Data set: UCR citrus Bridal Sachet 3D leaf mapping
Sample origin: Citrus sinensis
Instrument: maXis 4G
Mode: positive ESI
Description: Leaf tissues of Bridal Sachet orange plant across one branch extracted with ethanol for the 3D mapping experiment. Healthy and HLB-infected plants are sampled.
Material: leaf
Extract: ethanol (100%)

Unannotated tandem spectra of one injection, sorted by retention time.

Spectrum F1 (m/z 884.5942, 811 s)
strong (>30%): 713.4439 884.5913
medium (5-30%): 89.0582 133.0844 165.0898 177.1137 233.1873 277.2148 714.4526 715.4537 757.4653 867.5569
weak (<5%): 278.2188 713.5110

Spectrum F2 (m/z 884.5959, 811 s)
strong (>30%): 713.4489 884.5983
medium (5-30%): 89.0615 121.0617 133.0872 147.0784 149.0958 233.1919 234.1913 277.2153 714.4447 715.4591 867.5558 868.5707

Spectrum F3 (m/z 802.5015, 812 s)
strong (>30%): 802.5020
medium (5-30%): 798.5429
weak (<5%): 171.0494 199.0914 243.1244 287.1495 391.1926 463.2477 479.2403 551.2950 669.4257 670.4271 729.4059 799.5615

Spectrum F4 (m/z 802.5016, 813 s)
strong (>30%): 802.4992
medium (5-30%): 798.5497
weak (<5%): 199.0949 287.1477 391.1890 435.2170 669.4197 713.4294 729.4049 781.5266 782.5272 799.4786 799.5498 800.5491

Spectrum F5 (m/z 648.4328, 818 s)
strong (>30%): 581.3660 648.4306
medium (5-30%): 117.0910 147.0815 177.1133 233.1869 249.1315 255.1627 277.2145 298.1709 354.9842 481.2539 544.3491 582.3628

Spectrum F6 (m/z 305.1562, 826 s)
strong (>30%): 305.1567
medium (5-30%): 303.1485
weak (<5%): 205.1580 236.9701 303.0698 303.1253

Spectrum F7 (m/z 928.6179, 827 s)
strong (>30%): 757.4704 758.4757 928.6220
medium (5-30%): 89.0608 133.0864 135.0854 233.1883 278.2130 567.2941 713.4308 759.4810 845.5183 911.5706 912.5889

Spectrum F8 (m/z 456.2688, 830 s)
strong (>30%): 456.2665
medium (5-30%): 113.1283 166.0962 177.1204 233.1885 254.1730 283.1831 329.1688 345.3790 389.7095 400.2066 445.2699 445.7785 453.2072

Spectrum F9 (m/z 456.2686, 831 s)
strong (>30%): 456.2706
medium (5-30%): 89.0577 113.1340 174.0159 274.9796 304.2067 305.1622 320.1853 347.1685 371.2683 389.2119 429.7384 437.3615 453.7997

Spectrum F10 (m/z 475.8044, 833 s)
strong (>30%): 121.0639 133.0843 233.1916 459.2749
medium (5-30%): 144.0789 210.1246 243.1494 276.1551 326.2111 359.2051 363.1837 411.2203 465.2914 467.7957

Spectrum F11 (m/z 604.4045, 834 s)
strong (>30%): 537.3434 604.4103
medium (5-30%): 162.9994 220.1798 233.1907 277.2125 346.7406 359.2010 438.2490 447.2639 523.3222 535.3420 538.3364 601.3356

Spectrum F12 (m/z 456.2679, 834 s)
strong (>30%): 456.2667
medium (5-30%): 133.0854 166.1036 232.0821 272.1504 300.8067 305.1559 317.2403 389.2188 389.7312 445.2715 451.2299 453.2185 454.2260

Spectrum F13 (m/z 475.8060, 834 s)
strong (>30%): 89.0584 133.0873 177.1129 210.1199 408.7513 409.2527 411.2280 411.7299 459.2859 464.8218 467.2824 467.3141 467.7967 473.3381

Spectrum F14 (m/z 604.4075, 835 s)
strong (>30%): 604.4039
medium (5-30%): 133.0869 149.1325 165.0910 177.1140 233.1865 277.2155 278.2161 401.0229 491.2807 537.3417 537.3708 579.3875 601.3557

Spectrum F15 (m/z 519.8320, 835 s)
strong (>30%): 89.0608 133.0902 221.1352 274.1792 353.2265 452.8039 465.2442 503.3055 508.8427 509.3412 511.3127 511.8236 517.3558 519.8372

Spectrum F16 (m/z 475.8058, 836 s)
strong (>30%): 121.0647 133.0831 165.0909 209.1232 234.1865 254.1384 277.2111 326.2058 363.1807 411.2260 459.2780 464.8123 467.7917 475.8087

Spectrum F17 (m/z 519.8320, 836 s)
strong (>30%): 89.0578 121.0643 133.0863 150.0686 165.0884 216.9248 221.1348 276.1586 277.2140 289.6852 453.2755 503.3079 517.3607 519.8312

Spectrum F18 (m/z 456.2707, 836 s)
strong (>30%): 456.2666
medium (5-30%): 150.0724 165.0828 177.1132 188.1044 221.1349 233.1951 294.9590 304.2073 336.1980 348.7235 370.1473 389.2209 445.2822

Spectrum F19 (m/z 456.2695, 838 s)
strong (>30%): 456.2660
medium (5-30%): 121.0699 147.0806 175.1023 231.0864 232.1197 255.1449 284.8148 287.9087 342.7695 371.1722 389.2185 453.2257 453.7891

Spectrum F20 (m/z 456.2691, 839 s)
strong (>30%): 456.2719
medium (5-30%): 89.0562 93.0736 133.0872 183.1074 210.1138 263.1397 277.2131 389.2147 389.7230 398.2453 443.2406 445.2786 451.2279

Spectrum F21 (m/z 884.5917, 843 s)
strong (>30%): 713.4410 884.5919
medium (5-30%): 87.0438 89.0576 131.0669 133.0847 233.1886 234.1879 259.2129 277.2148 714.4489 757.4683 867.5733 868.5784

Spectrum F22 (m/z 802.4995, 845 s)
strong (>30%): 802.4990
medium (5-30%): 669.4120 798.5488
weak (<5%): 171.0621 243.1189 375.1925 391.1937 421.2321 463.2435 479.2414 567.2953 670.4136 729.3989 799.5529

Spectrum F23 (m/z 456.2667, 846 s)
strong (>30%): 456.2705
medium (5-30%): 89.0560 90.9760 166.0895 315.1750 316.1874 385.1395 389.7203 453.2928
weak (<5%): 182.0950 197.1158 321.2302 329.1623 453.7970

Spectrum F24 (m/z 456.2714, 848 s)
strong (>30%): 456.2710
medium (5-30%): 118.0722 121.0633 158.9568 165.0888 166.0976 288.1640 342.7902 363.1838 389.1976 407.2025 419.2176 445.2789 453.2333

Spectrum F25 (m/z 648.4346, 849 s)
strong (>30%): 581.3649 648.4324
medium (5-30%): 133.0832 216.9301 273.1819 277.2150 303.2312 397.2355 427.2375 494.7901 560.9120 566.8475 582.3749 583.3709

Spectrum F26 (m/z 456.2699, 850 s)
strong (>30%): 456.2710
medium (5-30%): 89.0444 89.0648 166.0943 191.1152 225.1306 233.1905 259.1120 277.2228 282.1810 304.6924 386.9929 389.2049 445.2734

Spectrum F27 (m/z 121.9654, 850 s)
strong (>30%): 121.9661
medium (5-30%): 122.0709

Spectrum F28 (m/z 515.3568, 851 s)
strong (>30%): 87.0415 133.0843 146.0935 177.1109 205.1141 210.1172 233.1896 322.2579 323.7296 403.2354 445.2805 478.2795 479.2871 508.8473

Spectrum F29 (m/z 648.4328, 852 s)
strong (>30%): 581.3687 582.3686 648.4293
medium (5-30%): 89.0612 121.0651 175.0964 177.1160 233.1937 277.2181 299.1233 472.7578 559.0088 603.4053 644.3629

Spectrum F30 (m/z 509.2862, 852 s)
strong (>30%): 507.2920 509.2933
medium (5-30%): 107.9652 133.0847 158.9624 168.0160 196.9739 259.0260 303.0006 303.1441 328.1880 449.2889 494.2117 505.8138

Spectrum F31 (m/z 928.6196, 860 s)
strong (>30%): 757.4661 928.6246
medium (5-30%): 89.0577 163.1082 167.0025 209.1211 226.9505 233.1893 277.2092 537.3376 758.4660 801.4802 911.5782
weak (<5%): 133.0825

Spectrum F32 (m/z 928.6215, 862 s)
strong (>30%): 928.6210
medium (5-30%): 133.0836 233.1887 277.2178 625.3901 757.4733 758.4807 912.5928
weak (<5%): 87.0433 165.0900 372.0725 505.0727 670.4136 801.4977

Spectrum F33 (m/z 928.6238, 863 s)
strong (>30%): 928.6200
medium (5-30%): 89.0588 121.0673 133.0855 177.1093 233.1874 277.2190 278.2261 713.4397 757.4744 758.4631 758.5016 801.5118 912.6141

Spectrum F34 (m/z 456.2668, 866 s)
strong (>30%): 456.2669
medium (5-30%): 89.0562 133.0853 165.0858 177.1201 188.1022 215.0831 252.9628 277.2131 304.2013 321.9733 390.2148 407.1936 451.2183

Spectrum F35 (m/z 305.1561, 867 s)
strong (>30%): 305.1569
weak (<5%): 136.0061 212.2361 303.1465

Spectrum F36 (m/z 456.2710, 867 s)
strong (>30%): 456.2666
medium (5-30%): 89.0620 113.1323 133.0861 166.0877 177.1122 184.8884 188.0983 271.1588 282.1841 304.6951 389.2070 445.2751 454.2060

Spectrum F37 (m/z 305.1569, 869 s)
strong (>30%): 305.1556
weak (<5%): 176.0472 212.2365 303.1078 303.1454 303.1765

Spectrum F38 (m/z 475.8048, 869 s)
strong (>30%): 89.0594 177.1116 277.2139 408.7527 411.2367 459.2731 467.7986 475.8074
medium (5-30%): 133.0860 188.1007 232.1315 409.2404 467.2821 472.7563

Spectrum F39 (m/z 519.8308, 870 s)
strong (>30%): 89.0581 133.0849 149.0952 210.1159 233.1916 254.1403 255.1467 277.2078 452.7754 495.2549 503.3062 509.3486 511.8171 519.8367

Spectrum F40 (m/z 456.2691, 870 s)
strong (>30%): 456.2664
medium (5-30%): 166.0918 177.1138 184.8761 189.9629 218.9247 233.1882 304.1974 321.1238 352.8098 389.2170 445.2740 445.7816 454.2146

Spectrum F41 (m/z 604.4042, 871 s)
strong (>30%): 133.0867 537.3351 604.4032
medium (5-30%): 144.0663 184.8895 226.9520 233.1844 277.2173 370.2231 411.2783 491.2729 500.2680 500.2976 601.3100

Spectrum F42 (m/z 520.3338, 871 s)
strong (>30%): 89.0606 133.0871 134.0901 199.1250 210.1160 254.1469 277.2154 393.2174 453.2723 503.3085 509.3419 511.3121 511.8419 520.3375

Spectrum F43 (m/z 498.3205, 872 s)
strong (>30%): 495.3195
medium (5-30%): 89.0598 131.0712 133.0865 158.9630 221.1380 226.9502 233.1888 486.8289 487.3281 496.3248
weak (<5%): 121.0658 147.0789 489.3101

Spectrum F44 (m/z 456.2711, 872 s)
strong (>30%): 456.2674
medium (5-30%): 188.1064 210.1166 389.2190 445.2859 445.7927 453.7901 454.2888
weak (<5%): 121.0626 166.0868 232.1354 390.2226 445.3416 451.2313

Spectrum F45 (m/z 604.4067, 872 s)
strong (>30%): 277.2116 604.4152
medium (5-30%): 114.1320 147.0779 177.1157 188.1031 226.9486 233.1902 279.2190 477.8459 478.2637 537.3392 538.3362 591.3676

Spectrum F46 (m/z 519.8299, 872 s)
strong (>30%): 89.0591 133.0872 177.1101 216.9266 233.1896 277.2166 315.2138 455.2497 503.3077 508.8477 511.3113 516.7933 517.3631 519.8356

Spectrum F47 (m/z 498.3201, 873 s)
strong (>30%): 495.3188
medium (5-30%): 89.0608 133.0852 158.9627 221.1409 226.9506 232.1295 243.1467 362.9276 431.2755 433.2402 490.3015 495.2543 496.3184

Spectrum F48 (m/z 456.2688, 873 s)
strong (>30%): 456.2700
medium (5-30%): 89.0586 166.0911 188.1015 277.2182 376.1978 390.2081 445.2753 445.7737 453.2256
weak (<5%): 208.8948 241.1642 287.1829 370.2271

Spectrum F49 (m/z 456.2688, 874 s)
strong (>30%): 456.2699
medium (5-30%): 89.0581 166.0877 188.1032 259.1195 326.1994 453.7597
weak (<5%): 81.0692 144.0766 155.0721 183.0995 188.0854 254.1331 326.7080

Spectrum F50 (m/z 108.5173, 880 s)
strong (>30%): 97.0088 98.0130
medium (5-30%): 88.0027 97.9514 106.0172

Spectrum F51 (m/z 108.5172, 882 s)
strong (>30%): 87.0026 96.0099
medium (5-30%): 78.0005 84.9573 89.0086 95.0125 98.0076 99.9442 100.9405 105.0038 106.0082

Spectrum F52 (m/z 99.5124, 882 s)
strong (>30%): 97.0096
medium (5-30%): 76.0144 78.9940 87.0046 88.0046 89.0037 90.9484 96.0081 98.0076
weak (<5%): 91.9490 92.9444

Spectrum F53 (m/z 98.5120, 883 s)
strong (>30%): 87.0036 96.0089 97.0102
medium (5-30%): 88.0049 90.9470
weak (<5%): 78.0000 87.0626 91.9990 95.0133

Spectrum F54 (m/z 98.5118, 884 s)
strong (>30%): 87.0039 96.0089 97.0103
medium (5-30%): 86.0042 88.0061
weak (<5%): 82.9909 87.0887 88.0235 90.9540 91.9476

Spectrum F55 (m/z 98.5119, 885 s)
strong (>30%): 87.0044 96.0094
medium (5-30%): 97.0102
weak (<5%): 74.9350 78.0079 83.9937 87.0800 88.0042 90.9476 95.0064

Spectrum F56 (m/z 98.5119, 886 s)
strong (>30%): 87.0045 96.0090
medium (5-30%): 86.0084 90.9459 97.0084
weak (<5%): 86.9825 91.0302 92.9415 95.0094

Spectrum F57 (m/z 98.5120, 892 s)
strong (>30%): 87.0039 96.0092
weak (<5%): 86.0107

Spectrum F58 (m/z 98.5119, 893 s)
strong (>30%): 87.0044 96.0092
weak (<5%): 78.0002 86.0070 90.9490 95.0117 97.0105

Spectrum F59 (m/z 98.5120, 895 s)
strong (>30%): 87.0039 96.0094
weak (<5%): 77.9964 86.0070 90.9479 95.0105

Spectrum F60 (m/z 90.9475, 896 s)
strong (>30%): 87.0040 88.0046 90.9463
medium (5-30%): 88.0242

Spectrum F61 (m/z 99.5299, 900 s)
strong (>30%): 87.0043
medium (5-30%): 75.9282 90.9492 96.0102
weak (<5%): 97.9530

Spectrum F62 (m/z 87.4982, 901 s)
strong (>30%): 78.0020

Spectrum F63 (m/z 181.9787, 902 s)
strong (>30%): 141.9621 159.9693
medium (5-30%): 90.9519 100.9461 107.9514 113.9672 114.9747 129.9581 130.9703 131.9743 133.9323 140.9542 157.9767 177.9796
